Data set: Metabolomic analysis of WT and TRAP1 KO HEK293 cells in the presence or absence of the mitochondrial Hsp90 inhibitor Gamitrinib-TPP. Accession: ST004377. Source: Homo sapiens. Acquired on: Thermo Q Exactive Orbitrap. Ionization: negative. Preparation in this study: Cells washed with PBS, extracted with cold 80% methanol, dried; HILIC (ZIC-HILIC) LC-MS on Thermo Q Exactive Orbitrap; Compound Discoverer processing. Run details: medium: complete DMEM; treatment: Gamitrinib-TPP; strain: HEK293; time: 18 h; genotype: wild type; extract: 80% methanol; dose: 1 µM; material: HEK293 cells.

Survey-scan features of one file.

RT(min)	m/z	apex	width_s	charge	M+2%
21.72	130.999	3.1e4	4	-	-
21.72	71.014	2.6e4	5	-	-
21.74	88.004	3.2e5	4	-	-
21.74	119.035	3.1e5	4	-	-
21.74	74.025	2.7e5	4	-	-
21.74	94.981	2.6e5	18	-	-
21.74	100.999	2.4e5	4	-	-
21.74	89.024	2.4e5	4	-	-
21.74	97.004	2.4e5	4	-	-
21.74	242.985	2.1e5	5	-	-
21.74	94.005	1.8e5	4	-	-
21.74	90.020	1.5e5	4	-	-
21.74	101.024	1.3e5	4	-	-
21.74	82.017	1.1e5	4	-	-
21.74	72.009	1.0e5	4	-	-
21.74	100.040	9.4e4	7	-	-
21.74	96.020	6.9e4	14	-	-
21.74	121.028	6.4e4	5	-	-
21.76	92.011	8.0e4	10	-	-
